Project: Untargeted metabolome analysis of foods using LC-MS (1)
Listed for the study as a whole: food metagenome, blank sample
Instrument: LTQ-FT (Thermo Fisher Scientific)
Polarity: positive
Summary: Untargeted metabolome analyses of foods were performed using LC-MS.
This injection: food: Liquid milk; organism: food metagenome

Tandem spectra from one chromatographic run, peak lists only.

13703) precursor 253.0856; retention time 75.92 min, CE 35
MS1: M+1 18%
mz	122.9899	146.9540	151.0627	151.8824	164.9979	168.1576	186.0635	198.1692	198.9147	212.2594	213.1175	217.9960	237.2883	238.2705	239.1067
intensity	9	17	100	32	17	13	4	10	5	6	48	12	9	5	15

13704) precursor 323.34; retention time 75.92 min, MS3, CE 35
mz	104.9386	106.8790	118.9515	120.8384	122.8279	134.7908	142.8613	147.1056	149.0554	156.9757	169.1339	170.7536	177.4564	183.0564	197.2058	205.2141	211.3501	213.3694	241.0678	245.1966	247.2328	261.2372	268.9758	281.2586	287.4010	303.3800	305.1726	307.1548
intensity	13	7	4	6	7	4	12	10	10	7	30	15	7	5	16	12	18	15	5	39	28	4	13	9	10	8	100	16

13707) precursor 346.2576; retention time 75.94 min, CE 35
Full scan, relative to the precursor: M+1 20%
mz	109.0845	145.8582	151.1184	153.1603	163.0733	195.1609	211.0203	212.8459	215.2320	221.1815	225.2853	234.2924	235.0945	239.1886	241.2838	246.1871	261.1026	275.2944	293.1447	295.2894	297.1925	302.1787	309.7854	311.1509	315.2492	327.3568	328.1944	329.2278
intensity	7	5	12	6	20	5	12	9	6	45	5	10	5	9	17	8	7	62	63	4	18	5	18	14	8	14	100	52

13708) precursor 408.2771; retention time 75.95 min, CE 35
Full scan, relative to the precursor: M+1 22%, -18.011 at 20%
mz	167.0381	172.9401	183.2247	246.9985	291.0021	308.0566	336.3223	337.1687	354.9533	358.9248	372.9970	390.1763	391.1019	399.9435
intensity	14	13	23	25	17	16	25	38	32	64	10	100	49	51

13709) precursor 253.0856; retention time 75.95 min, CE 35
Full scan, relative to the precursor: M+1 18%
mz	125.1655	129.0327	152.0100	226.2799	236.1981	240.1724
intensity	23	17	71	22	100	58

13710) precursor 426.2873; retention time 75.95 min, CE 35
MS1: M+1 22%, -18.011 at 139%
mz	143.0056	145.1117	178.9337	190.9374	276.9298	281.1268	339.1541	355.2843	368.1161	369.2303	377.1300	380.0197	382.9033	389.8642	406.9716	407.8308	408.9546	409.7661
intensity	8	11	18	10	5	14	39	6	21	10	13	14	39	14	22	100	82	9

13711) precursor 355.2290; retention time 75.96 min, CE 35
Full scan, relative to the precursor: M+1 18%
mz	313.7645	337.2815
intensity	11	100

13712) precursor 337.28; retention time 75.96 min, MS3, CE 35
mz	117.1182	119.1825	144.9105	170.8784	183.0075	185.1227	193.0527	195.1308	221.0963	231.4846	251.4228	261.2428	281.3489	303.7639	319.2924
intensity	10	7	4	4	9	19	7	19	19	6	8	6	7	6	100

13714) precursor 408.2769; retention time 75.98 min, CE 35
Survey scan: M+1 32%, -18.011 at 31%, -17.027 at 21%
mz	143.1060	155.0903	173.0914	206.8626	227.1912	250.2485	251.1973	258.2193	263.1536	279.3048	283.1434	295.0884	297.1978	323.3497	337.3773	355.2186	359.0117	361.1293	367.2524	370.2860	390.3008	399.4649
intensity	8	16	11	11	11	10	5	9	12	4	17	4	11	16	16	31	41	25	4	39	100	8

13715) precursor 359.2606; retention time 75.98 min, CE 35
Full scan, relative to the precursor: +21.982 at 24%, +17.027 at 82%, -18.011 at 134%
mz	251.2795	265.1494	323.2511	341.2754
intensity	14	12	8	100

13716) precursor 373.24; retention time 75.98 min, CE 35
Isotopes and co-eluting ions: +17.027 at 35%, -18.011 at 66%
mz	139.1094	159.0175	192.9767	197.0608	210.7564	225.0992	228.7789	243.0135	251.1839	259.0363	260.9796	265.0566	271.2744	279.2242	281.2831	285.1015	295.2439	297.1544	309.2220	317.3344	324.2677	327.2537	355.1139	358.3145
intensity	4	5	8	6	9	5	11	6	6	6	11	12	9	11	10	12	10	6	5	5	4	4	100	8

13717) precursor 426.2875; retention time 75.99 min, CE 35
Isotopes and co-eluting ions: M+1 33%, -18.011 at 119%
mz	134.9852	163.1614	170.9857	242.9185	244.0357	267.7343	303.9486	372.9676	379.0765	390.9439	403.3704	408.2496	408.8796	416.4513
intensity	28	29	25	32	8	29	34	29	32	95	25	100	9	33

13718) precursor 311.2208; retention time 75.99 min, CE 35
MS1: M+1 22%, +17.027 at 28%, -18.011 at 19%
mz	155.0630	275.2101	293.2492
intensity	5	10	100

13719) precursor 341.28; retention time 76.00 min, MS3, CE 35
mz	120.9566	135.0868	149.1741	158.9990	173.0016	201.2111	207.4338	247.4710	251.4120	323.3945	326.5837
intensity	5	6	5	20	29	5	9	21	16	100	15

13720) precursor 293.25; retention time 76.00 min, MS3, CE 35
mz	125.1319	151.1899	192.9977	199.2660	207.1738	209.3732	215.1664	219.2779	233.0747	235.1474	237.1420	251.1974	275.1720
intensity	16	11	10	6	7	18	14	4	8	27	11	6	100

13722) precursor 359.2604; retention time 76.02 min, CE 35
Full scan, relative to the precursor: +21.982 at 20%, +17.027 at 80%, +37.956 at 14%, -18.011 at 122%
mz	247.2050	251.2240	265.2375	283.2596	323.2922	341.2866	342.2496
intensity	4	30	10	4	7	100	6

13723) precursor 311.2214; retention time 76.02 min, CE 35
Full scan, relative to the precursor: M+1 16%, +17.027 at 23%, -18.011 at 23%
mz	223.0581	253.2354	275.2387	293.2370
intensity	6	6	14	100

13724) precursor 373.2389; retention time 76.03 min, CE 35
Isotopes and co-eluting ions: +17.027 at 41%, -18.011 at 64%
mz	150.8879	185.0675	213.1989	215.0282	265.1702	279.1378	281.2705	327.0900	332.0554	355.2812	356.2685
intensity	5	7	7	7	24	5	19	15	4	100	12

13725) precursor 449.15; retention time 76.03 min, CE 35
mz	328.3249	337.2383	385.3611	393.0858
intensity	5	6	5	100

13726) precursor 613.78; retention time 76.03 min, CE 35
mz	235.2859	288.2792	397.4624	404.0054	419.4791	434.3565	528.1688	553.6730	572.9011	574.9322	595.4140
intensity	61	26	16	47	18	17	100	19	34	22	25

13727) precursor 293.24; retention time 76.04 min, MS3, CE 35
mz	161.1077	163.2216	175.3786	179.0093	181.0629	183.1836	190.9557	193.2163	197.3889	205.2344	207.1431	231.2119	232.9177	235.1603	247.4487	251.3150	275.3291
intensity	4	4	14	6	4	12	15	4	5	5	4	12	5	29	19	16	100

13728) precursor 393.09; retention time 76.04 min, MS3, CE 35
mz	337.1041
intensity	100

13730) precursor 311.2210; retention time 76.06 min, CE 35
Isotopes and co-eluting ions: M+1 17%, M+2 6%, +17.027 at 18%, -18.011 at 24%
mz	275.0978	293.2378
intensity	13	100

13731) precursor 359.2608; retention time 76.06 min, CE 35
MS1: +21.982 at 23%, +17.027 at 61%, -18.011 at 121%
mz	133.1137	193.0553	233.1800	251.2565	253.0881	323.3996	341.3190
intensity	7	6	6	17	7	8	100

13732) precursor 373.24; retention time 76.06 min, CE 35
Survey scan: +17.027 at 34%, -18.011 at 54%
mz	119.1295	145.1857	151.9538	173.1811	177.9316	183.0768	211.2137	223.0289	226.9877	242.9429	269.2806	276.2243	279.2512	281.2144	283.0502	285.0480	297.1933	298.8765	317.2903	319.3603	326.9185	337.2961	342.2379	354.9405	355.7019	356.3636
intensity	5	9	10	9	5	13	6	10	5	17	5	5	35	19	15	16	12	9	6	4	6	35	9	100	35	14

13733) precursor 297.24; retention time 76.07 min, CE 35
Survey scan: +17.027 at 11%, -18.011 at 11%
mz	219.1680	221.1445	239.1673	261.2806	279.2088
intensity	5	5	12	5	100

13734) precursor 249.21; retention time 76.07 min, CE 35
mz	100.9886	114.9231	116.9390	172.9296	193.0015	231.2543
intensity	5	9	13	100	5	12

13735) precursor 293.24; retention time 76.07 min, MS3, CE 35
mz	109.0738	137.1504	139.0368	140.9972	148.9893	153.0026	155.0862	163.1438	165.0464	188.9075	191.2301	215.3811	219.1704	235.2825	237.1689	249.2100	257.1925	274.6036	275.2407
intensity	4	8	5	5	12	12	6	6	8	5	10	6	5	31	13	5	12	12	100

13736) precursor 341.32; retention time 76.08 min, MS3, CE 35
mz	157.2140	233.2215	245.2895	247.3677	323.4264
intensity	27	35	49	23	100

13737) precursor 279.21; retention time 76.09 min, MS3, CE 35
mz	92.9901	97.1128	106.8267	131.3718	145.0493	147.1566	153.0376	163.1147	164.9336	168.9119	171.3196	173.0289	177.4839	179.2005	191.0850	203.2802	207.6313	209.1817	219.4693	220.7038	221.3350	230.1831	233.5532	237.1417	238.2404	241.3289	243.2695	261.2644
intensity	9	13	11	7	7	15	13	6	6	38	13	15	7	18	6	31	12	11	11	10	24	7	6	41	12	6	57	100

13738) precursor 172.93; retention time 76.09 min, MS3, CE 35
mz	114.9370	116.8547
intensity	100	42

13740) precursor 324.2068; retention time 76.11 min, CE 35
mz	268.1548
intensity	100

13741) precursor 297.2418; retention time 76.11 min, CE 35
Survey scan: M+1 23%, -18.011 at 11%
mz	196.7957	239.1288	255.1342	279.2939
intensity	5	16	5	100

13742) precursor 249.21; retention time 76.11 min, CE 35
mz	101.0063	116.9208	134.9417	152.8382	172.9887	174.9066	197.1479	231.0506
intensity	8	6	7	6	100	6	6	13

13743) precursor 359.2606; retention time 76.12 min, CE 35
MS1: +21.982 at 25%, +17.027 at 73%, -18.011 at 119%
mz	147.0394	169.1202	173.1020	175.1095	177.0991	178.9740	192.9608	195.0140	216.9817	223.2107	225.0025	235.1533	241.1782	251.1458	252.1495	253.1625	275.1844	292.1696	293.2204	307.1021	310.8208	325.2979	329.3828	342.1776	343.0757
intensity	8	6	6	8	5	14	5	6	15	15	16	9	6	11	8	17	30	6	31	7	17	14	7	100	38

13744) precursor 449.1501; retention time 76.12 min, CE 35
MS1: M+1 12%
mz	337.1836	393.2075
intensity	6	100

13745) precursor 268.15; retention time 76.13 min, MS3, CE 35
mz	212.1115
intensity	100

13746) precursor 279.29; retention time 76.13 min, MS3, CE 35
mz	90.8793	95.1123	110.9644	112.9517	122.6554	135.1039	137.0643	145.0535	147.1747	148.1176	149.0414	163.1907	167.0672	169.1820	180.9767	183.4035	193.4614	194.8593	197.1386	217.5401	219.1467	221.2812	233.3106	235.2376	237.0760	243.2758	251.1741	261.4401
intensity	11	21	7	7	8	7	9	7	13	8	15	28	9	13	16	8	19	15	15	12	10	100	7	14	39	31	9	50

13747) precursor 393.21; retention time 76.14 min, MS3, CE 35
mz	337.1579
intensity	100

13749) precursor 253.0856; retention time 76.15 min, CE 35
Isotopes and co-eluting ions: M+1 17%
mz	135.0346	151.0189	152.1062	197.1530	206.9358	211.0569	217.1854	225.0908	235.2601	238.1610
intensity	5	100	11	9	8	6	9	24	35	15

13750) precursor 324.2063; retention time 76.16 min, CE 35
mz	268.1425
intensity	100

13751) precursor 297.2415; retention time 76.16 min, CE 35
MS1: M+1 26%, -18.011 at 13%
mz	225.1818	239.0791	279.1537
intensity	5	8	100

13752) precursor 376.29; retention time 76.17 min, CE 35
mz	133.8759	136.9865	150.9374	184.9241	200.9646	209.9718	225.1799	243.0358	260.2253	282.1301	287.0773	319.2958	320.3566	327.3991	332.0662	340.3745	341.2881	345.1776	346.2276	347.7811	350.9620	358.8023	359.4416	361.2584	367.2698
intensity	14	6	6	16	6	11	10	11	6	34	24	78	88	21	5	26	55	5	68	13	4	100	4	8	33

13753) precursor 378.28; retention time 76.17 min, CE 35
mz	115.1332	143.1688	144.9552	159.0446	165.1798	183.1552	187.1989	196.8015	214.8681	216.2150	234.1434	241.3044	246.1413	259.1298	279.0861	288.7282	302.2458	304.2779	315.1915	322.3254	330.1889	332.2599	336.9810	343.3105	361.2172	369.2252
intensity	20	9	7	11	34	18	14	39	7	7	11	11	10	34	47	13	13	7	18	16	6	5	9	18	100	28

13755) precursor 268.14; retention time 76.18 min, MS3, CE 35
mz	212.1027	252.2061
intensity	100	5

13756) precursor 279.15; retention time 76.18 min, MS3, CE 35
mz	97.0490	98.7739	114.9781	123.3964	135.1127	148.8999	160.9139	168.9136	179.0240	181.2172	183.0166	203.2604	219.2679	221.1097	236.8314	243.0748	251.4116	261.1620
intensity	16	12	8	7	15	5	27	6	5	18	10	17	7	37	10	15	11	100

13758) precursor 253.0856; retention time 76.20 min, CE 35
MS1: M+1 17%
mz	108.8844	128.9671	145.1573	151.0539	196.9074	211.1637	225.0743	235.2674	237.9782	243.3043
intensity	4	10	7	100	4	10	10	46	4	4

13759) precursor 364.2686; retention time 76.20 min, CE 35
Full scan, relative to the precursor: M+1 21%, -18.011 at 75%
mz	134.9822	136.8274	163.0921	202.1032	205.0063	229.1169	297.1636	305.1057	347.3016
intensity	34	99	65	31	66	100	41	55	100

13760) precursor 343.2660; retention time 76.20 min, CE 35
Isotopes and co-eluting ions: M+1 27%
mz	325.3276
intensity	100

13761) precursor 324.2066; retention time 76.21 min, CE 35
mz	268.2378
intensity	100

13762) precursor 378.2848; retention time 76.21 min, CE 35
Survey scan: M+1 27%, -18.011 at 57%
mz	115.0015	121.0346	122.9087	133.1622	137.1800	142.1821	144.9930	151.1746	161.1401	177.0127	217.0341	275.2395	288.8051	320.3587	343.0820	361.1816	361.7827	363.3663
intensity	13	21	32	11	54	9	69	34	29	47	55	49	13	24	38	100	9	34
